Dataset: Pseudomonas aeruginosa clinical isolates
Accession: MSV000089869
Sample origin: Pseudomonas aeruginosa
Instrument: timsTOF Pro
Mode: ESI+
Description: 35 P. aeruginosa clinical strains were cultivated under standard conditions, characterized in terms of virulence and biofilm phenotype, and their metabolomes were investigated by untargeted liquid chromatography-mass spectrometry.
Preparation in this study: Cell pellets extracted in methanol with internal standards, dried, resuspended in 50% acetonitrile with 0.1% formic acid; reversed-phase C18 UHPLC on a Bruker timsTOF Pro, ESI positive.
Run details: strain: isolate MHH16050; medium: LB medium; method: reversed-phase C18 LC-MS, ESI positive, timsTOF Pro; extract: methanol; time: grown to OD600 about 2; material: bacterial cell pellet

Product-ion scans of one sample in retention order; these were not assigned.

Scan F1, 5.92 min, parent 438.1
#	MZ	I
1	84.6	4
2	86.6	23
3	110.4	50
4	156.1	100
5	157.1	6
6	438.1	16

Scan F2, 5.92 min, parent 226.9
#	MZ	I
1	66.7	16
2	70.7	93
3	82.6	16
4	84.6	25
5	86.6	27
6	93.5	17
7	107.4	18
8	110.4	100
9	141.2	24
10	149.1	18

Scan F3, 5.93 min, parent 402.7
#	MZ	I
1	70.7	100
2	72.7	12
3	84.6	30
4	84.6	83
5	86.6	13
6	102.4	16
7	129.3	17
8	130.2	15
9	148.1	23
10	214.9	8

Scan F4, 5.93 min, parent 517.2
#	MZ	I
1	70.7	100
2	72.7	16
3	84.6	7
4	127.3	12
5	141.2	9
6	155.1	19
7	186.0	31
8	213.9	10
9	302.0	82
10	303.0	8

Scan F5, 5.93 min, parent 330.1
#	MZ	I
1	70.7	32
2	72.7	100
3	74.7	46
4	84.6	78
5	84.6	16
6	86.6	44
7	102.4	23
8	120.3	95
9	155.1	18
10	183.0	74

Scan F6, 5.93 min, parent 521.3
#	MZ	I
1	84.6	74
2	86.6	78
3	102.4	87
4	148.1	31
5	196.9	40
6	214.9	86
7	224.9	40
8	240.8	33
9	242.9	49
10	258.8	100

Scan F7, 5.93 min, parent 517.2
#	MZ	I
1	70.7	100
2	72.7	22
3	127.3	17
4	141.2	8
5	155.1	22
6	186.0	43
7	204.9	8
8	213.9	8
9	302.0	100
10	303.0	10

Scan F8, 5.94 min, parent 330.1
#	MZ	I
1	55.8	21
2	70.7	24
3	72.7	89
4	74.7	44
5	84.6	54
6	86.6	38
7	102.4	26
8	120.3	96
9	183.0	100
10	185.0	16

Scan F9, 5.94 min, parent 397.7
#	MZ	I
1	70.7	27
2	84.6	21
3	84.6	16
4	86.6	26
5	110.4	100
6	111.4	16
7	116.3	10
8	119.3	12
9	136.2	29
10	226.9	25

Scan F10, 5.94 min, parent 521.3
#	MZ	I
1	84.6	55
2	86.6	47
3	102.4	83
4	148.1	26
5	196.9	36
6	214.9	77
7	224.9	34
8	242.9	42
9	258.8	100
10	276.9	26

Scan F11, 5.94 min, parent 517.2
#	MZ	I
1	70.7	100
2	72.7	24
3	127.3	11
4	141.2	8
5	155.1	24
6	186.0	28
7	204.9	10
8	213.9	8
9	302.0	81
10	303.0	13

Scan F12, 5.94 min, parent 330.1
#	MZ	I
1	56.8	11
2	70.7	9
3	72.7	100
4	74.7	35
5	84.6	68
6	86.6	46
7	102.4	20
8	120.3	98
9	183.0	83
10	185.0	15

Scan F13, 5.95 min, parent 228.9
#	MZ	I
1	69.7	8
2	70.7	43
3	72.7	5
4	84.6	6
5	86.6	100
6	116.3	73
7	117.3	5
8	141.2	4

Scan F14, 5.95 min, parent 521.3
#	MZ	I
1	84.6	44
2	86.6	33
3	102.4	69
4	148.1	27
5	196.9	32
6	214.9	72
7	224.9	28
8	242.9	41
9	258.8	100
10	276.9	29

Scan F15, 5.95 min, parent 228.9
#	MZ	I
1	69.7	14
2	70.7	42
3	84.6	4
4	86.6	85
5	87.6	9
6	116.3	100

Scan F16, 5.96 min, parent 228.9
#	MZ	I
1	69.7	4
2	70.7	26
3	86.6	100
4	116.3	88

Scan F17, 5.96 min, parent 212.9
#	MZ	I
1	70.7	24
2	84.6	33
3	86.6	37
4	110.4	17
5	117.3	13
6	149.2	14
7	156.0	15
8	169.0	40
9	194.9	13
10	212.9	100

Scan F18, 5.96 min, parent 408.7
#	MZ	I
1	70.7	100
2	84.6	5
3	91.5	18
4	119.3	9
5	136.2	40
6	137.2	6
7	232.9	11
8	244.9	85
9	245.9	9
10	260.9	5

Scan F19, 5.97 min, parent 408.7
#	MZ	I
1	70.7	84
2	71.7	4
3	84.6	4
4	91.5	11
5	119.3	7
6	136.2	38
7	232.9	10
8	244.9	100
9	245.9	10
10	260.9	4

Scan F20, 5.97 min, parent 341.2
#	MZ	I
1	70.7	100
2	72.7	12
3	84.6	35
4	86.6	38
5	98.5	10
6	110.4	24
7	129.3	20
8	147.2	11
9	156.1	12
10	243.9	27

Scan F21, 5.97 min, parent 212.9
#	MZ	I
1	70.7	100
2	71.7	17
3	84.6	20
4	84.6	83
5	86.6	26
6	144.2	35
7	169.0	28
8	177.0	28
9	197.9	18
10	212.9	31

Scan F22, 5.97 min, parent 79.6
#	MZ	I
1	47.8	10
2	49.8	8
3	61.8	4
4	63.7	13
5	64.7	100
6	79.6	53

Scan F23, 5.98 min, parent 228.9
#	MZ	I
1	69.7	6
2	70.7	16
3	86.6	100
4	87.6	5
5	116.3	83

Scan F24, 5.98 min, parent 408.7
#	MZ	I
1	70.7	100
2	91.5	16
3	119.3	9
4	136.2	40
5	232.9	8
6	244.9	79
7	245.9	7

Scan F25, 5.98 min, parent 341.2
#	MZ	I
1	70.7	100
2	84.6	13
3	84.6	24
4	86.6	22
5	110.4	12
6	129.3	11
7	147.2	7
8	156.1	8
9	225.9	7
10	243.9	30

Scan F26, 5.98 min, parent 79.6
#	MZ	I
1	49.8	7
2	62.8	5
3	63.7	15
4	64.7	100
5	79.6	33

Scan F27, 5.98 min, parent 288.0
#	MZ	I
1	55.8	10
2	56.8	12
3	70.7	100
4	72.7	41
5	84.6	29
6	84.6	28
7	86.6	43
8	110.4	17
9	116.3	20
10	130.3	9

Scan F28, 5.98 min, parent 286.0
#	MZ	I
1	55.8	14
2	70.7	100
3	72.7	60
4	84.6	15
5	84.6	22
6	86.6	34
7	116.3	36
8	129.3	14
9	143.2	39
10	173.0	31

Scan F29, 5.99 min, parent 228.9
#	MZ	I
1	69.7	5
2	70.7	16
3	86.6	98
4	87.6	4
5	116.3	100
6	117.3	4

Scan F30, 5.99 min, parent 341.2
#	MZ	I
1	70.7	100
2	72.7	14
3	84.6	13
4	84.6	35
5	86.6	19
6	110.4	13
7	127.3	10
8	129.3	11
9	214.9	10
10	243.9	29
